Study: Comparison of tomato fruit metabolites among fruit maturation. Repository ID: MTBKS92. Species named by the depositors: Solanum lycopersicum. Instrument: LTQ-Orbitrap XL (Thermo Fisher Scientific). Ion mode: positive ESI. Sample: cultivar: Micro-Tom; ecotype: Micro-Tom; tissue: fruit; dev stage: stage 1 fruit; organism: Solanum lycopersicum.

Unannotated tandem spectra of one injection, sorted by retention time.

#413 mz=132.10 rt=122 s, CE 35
strong (>30%): 131.74
weak (<5%): 126.85

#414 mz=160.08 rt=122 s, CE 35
strong (>30%): 159.79
weak (<5%): 154.07

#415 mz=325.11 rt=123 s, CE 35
strong (>30%): 324.74
medium (5-30%): 144.70 162.66 270.57 288.46 306.62
weak (<5%): 126.64 252.63 258.44 264.66 266.89 278.47 279.74 307.84

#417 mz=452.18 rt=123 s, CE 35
strong (>30%): 324.60
medium (5-30%): 272.63 324.00 341.78
weak (<5%): 162.69

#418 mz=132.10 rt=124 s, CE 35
strong (>30%): 129.96

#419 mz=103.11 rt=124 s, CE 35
strong (>30%): 59.92

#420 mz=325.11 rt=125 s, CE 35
strong (>30%): 144.68 162.62 270.63 288.52 306.80
medium (5-30%): 126.63 258.62 264.74 266.87 269.94 278.77
weak (<5%): 304.68

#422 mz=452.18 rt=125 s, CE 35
strong (>30%): 324.62
medium (5-30%): 272.56 341.76

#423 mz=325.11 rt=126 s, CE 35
strong (>30%): 144.63 162.71 288.57 306.72
medium (5-30%): 126.55 258.66 264.58 266.90 270.59 278.80 304.65
weak (<5%): 96.64

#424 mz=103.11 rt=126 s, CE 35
strong (>30%): 102.59

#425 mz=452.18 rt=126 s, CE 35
strong (>30%): 324.66 325.67
medium (5-30%): 159.69 176.74 272.82 273.67 342.86 434.84
weak (<5%): 341.86

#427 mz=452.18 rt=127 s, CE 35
strong (>30%): 324.57
medium (5-30%): 272.69 341.74
weak (<5%): 162.73

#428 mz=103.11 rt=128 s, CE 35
strong (>30%): 102.62

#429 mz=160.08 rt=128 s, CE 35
strong (>30%): 159.77
weak (<5%): 136.00 142.86 150.82

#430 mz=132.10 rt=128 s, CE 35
strong (>30%): 131.65

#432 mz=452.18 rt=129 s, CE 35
strong (>30%): 324.57
medium (5-30%): 272.63 341.86
weak (<5%): 302.68 434.19

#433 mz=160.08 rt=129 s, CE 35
strong (>30%): 159.72
weak (<5%): 157.15

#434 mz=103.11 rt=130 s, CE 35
strong (>30%): 102.60

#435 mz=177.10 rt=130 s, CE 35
strong (>30%): 159.72

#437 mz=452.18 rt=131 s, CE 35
strong (>30%): 324.60
medium (5-30%): 272.53 341.84 434.04
weak (<5%): 162.61 302.72

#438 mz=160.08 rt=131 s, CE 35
strong (>30%): 159.76

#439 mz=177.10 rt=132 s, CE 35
strong (>30%): 159.81

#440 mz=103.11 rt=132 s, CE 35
strong (>30%): 102.56
medium (5-30%): 103.47

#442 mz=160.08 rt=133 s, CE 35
strong (>30%): 159.75
weak (<5%): 142.90

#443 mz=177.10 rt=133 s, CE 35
strong (>30%): 159.77

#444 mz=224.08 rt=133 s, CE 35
strong (>30%): 223.69
medium (5-30%): 206.66

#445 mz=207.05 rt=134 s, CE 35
strong (>30%): 188.59
medium (5-30%): 160.66

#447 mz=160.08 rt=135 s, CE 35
strong (>30%): 159.71
weak (<5%): 139.88

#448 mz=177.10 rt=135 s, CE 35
strong (>30%): 159.76

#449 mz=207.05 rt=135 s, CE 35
strong (>30%): 188.69
medium (5-30%): 160.61 187.98

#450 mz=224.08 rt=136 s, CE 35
strong (>30%): 206.68

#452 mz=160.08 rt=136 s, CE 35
strong (>30%): 159.72

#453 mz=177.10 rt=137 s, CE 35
strong (>30%): 159.83
weak (<5%): 167.92

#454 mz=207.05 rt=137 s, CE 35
strong (>30%): 188.53
medium (5-30%): 160.59

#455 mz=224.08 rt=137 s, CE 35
strong (>30%): 206.69

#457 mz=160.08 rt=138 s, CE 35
strong (>30%): 159.74

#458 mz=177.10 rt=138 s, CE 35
strong (>30%): 159.74

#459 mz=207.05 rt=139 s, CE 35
strong (>30%): 188.55
medium (5-30%): 160.70

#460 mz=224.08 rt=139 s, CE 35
strong (>30%): 206.65

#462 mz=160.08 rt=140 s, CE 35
strong (>30%): 159.74

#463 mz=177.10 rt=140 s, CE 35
strong (>30%): 159.76
medium (5-30%): 158.82

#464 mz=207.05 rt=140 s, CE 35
strong (>30%): 188.53
medium (5-30%): 160.67

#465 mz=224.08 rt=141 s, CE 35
strong (>30%): 206.65

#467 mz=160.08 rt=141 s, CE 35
strong (>30%): 159.72

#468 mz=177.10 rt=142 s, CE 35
strong (>30%): 159.74

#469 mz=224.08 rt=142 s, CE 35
strong (>30%): 206.72

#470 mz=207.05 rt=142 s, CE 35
strong (>30%): 188.66
medium (5-30%): 160.56 188.06

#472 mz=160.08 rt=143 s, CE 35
strong (>30%): 159.78

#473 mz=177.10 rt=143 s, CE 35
strong (>30%): 159.82

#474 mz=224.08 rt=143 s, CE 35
strong (>30%): 206.62

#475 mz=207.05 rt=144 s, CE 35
strong (>30%): 188.51
medium (5-30%): 160.67
